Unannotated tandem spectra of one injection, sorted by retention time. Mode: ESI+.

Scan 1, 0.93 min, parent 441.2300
116.0705, 318
169.1333, 999
181.0969, 49
197.1281, 613
209.0915, 63
227.1024, 717
229.1184, 54
245.1116, 74
326.1704, 393
441.2339, 160

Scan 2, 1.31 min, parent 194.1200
107.0489, 43
122.0840, 25
135.0438, 590
135.0911, 62
177.1383, 373
194.1172, 999

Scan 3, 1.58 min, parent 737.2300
139.0862, 241
167.0814, 348
227.1027, 411
344.1802, 194
347.1343, 224
365.1451, 999
380.1429, 353
393.1398, 492
522.1822, 495
639.2610, 263

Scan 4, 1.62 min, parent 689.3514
116.0704, 999
120.0806, 616
215.1391, 79
263.1386, 981

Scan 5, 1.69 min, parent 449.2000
120.0804, 31
138.0520, 50
209.0532, 32
235.0685, 29
237.1209, 49
253.0795, 116
306.1053, 201
350.1320, 528
405.1729, 52
449.1996, 999

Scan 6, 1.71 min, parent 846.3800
120.0805, 134
148.0601, 49
217.1335, 163
245.1115, 919
392.1811, 999

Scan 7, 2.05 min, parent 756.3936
98.0599, 38
104.0527, 69
126.0547, 54
166.0862, 20
195.1125, 32
201.1054, 35
229.1014, 35
229.1544, 299
263.1385, 495
360.1921, 999

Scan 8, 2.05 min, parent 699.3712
98.0599, 47
104.0527, 68
126.0547, 60
159.0915, 75
229.1544, 239
263.1385, 579
285.1227, 87
286.1257, 78
302.1490, 56
360.1920, 999

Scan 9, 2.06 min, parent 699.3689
104.0526, 52
126.0547, 50
159.0915, 65
229.1543, 225
263.1385, 544
285.1227, 86
286.1255, 84
302.1489, 64
303.1523, 50
360.1919, 999

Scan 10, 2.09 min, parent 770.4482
98.0599, 35
104.0527, 101
126.0548, 54
181.0970, 32
195.1124, 35
201.1053, 44
229.1012, 52
229.1544, 406
263.1385, 450
360.1924, 999

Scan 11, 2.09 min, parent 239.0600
117.0570, 33
143.0727, 56
152.0260, 127
158.0837, 30
166.0416, 40
178.0415, 90
180.0207, 999
193.0523, 143
204.0208, 38
222.0314, 966

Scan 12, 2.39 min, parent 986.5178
120.0806, 145
183.1128, 60
199.1074, 139
217.1334, 199
227.1024, 239
229.1181, 172
245.1291, 171
344.1814, 291
374.1709, 105
491.2494, 999

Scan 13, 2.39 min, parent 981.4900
120.0806, 225
183.1126, 86
199.1073, 212
217.1334, 259
227.1023, 345
229.1180, 231
245.1294, 209
344.1813, 322
374.1704, 107
491.2494, 999

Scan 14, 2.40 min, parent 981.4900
120.0806, 224
183.1126, 93
199.1074, 217
217.1334, 250
227.1023, 336
229.1179, 219
245.1294, 190
344.1814, 336
374.1703, 110
491.2493, 999

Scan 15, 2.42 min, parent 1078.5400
120.0806, 386
166.0859, 501
169.1333, 999
197.1281, 680
227.1025, 255
229.1181, 218
263.1385, 851
326.1703, 679
491.2491, 629
588.3019, 916

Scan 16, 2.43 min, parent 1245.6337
86.0965, 168
167.0813, 139
184.1077, 121
195.0758, 82
212.1028, 671
229.1545, 999
440.2497, 536
491.2489, 139
527.2445, 72
755.3940, 104

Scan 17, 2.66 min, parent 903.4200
229.1563, 76
350.2052, 319
370.1039, 53
460.5487, 59
463.2875, 999
578.6973, 66
701.2548, 58
710.3827, 226
768.8569, 57
839.4194, 329

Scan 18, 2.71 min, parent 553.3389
86.0966, 77
126.0548, 46
183.1486, 29
195.1124, 42
200.1390, 129
228.1336, 30
229.1544, 655
326.2067, 999
439.1946, 38
440.1974, 131

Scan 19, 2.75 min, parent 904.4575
333.1898, 214
612.3085, 195
628.3434, 83
656.3326, 87
657.3246, 82
755.4089, 103
773.4149, 100
886.4424, 663
887.4305, 911
904.4551, 999

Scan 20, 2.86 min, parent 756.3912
155.0818, 37
229.1553, 32
311.1583, 23
336.1500, 34
337.6727, 28
556.2733, 128
611.3175, 39
613.2968, 45
657.3218, 223
756.3895, 999

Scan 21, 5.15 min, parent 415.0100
120.0443, 52
137.0051, 198
144.8719, 25
174.8044, 27
178.0320, 44
208.0423, 869
415.0065, 999

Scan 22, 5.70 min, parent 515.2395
100.0215, 28
175.0864, 999
187.0863, 95
190.0318, 793
221.0740, 678

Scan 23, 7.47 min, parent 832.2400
91.0573, 683
167.0551, 379
221.0845, 138
225.0424, 182
239.0945, 587
285.0091, 353
299.0606, 756
344.9777, 161
355.0692, 999
359.0290, 308

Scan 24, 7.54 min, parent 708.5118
327.0783, 164
383.1396, 306
403.8152, 34
439.2027, 573
441.1034, 34
460.1710, 34
495.2648, 999
551.3276, 446
607.3895, 550
663.4520, 337

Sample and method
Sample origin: Pseudomonas
Instrument: Q Exactive
Title: Fractions Pseudomonas
Accession: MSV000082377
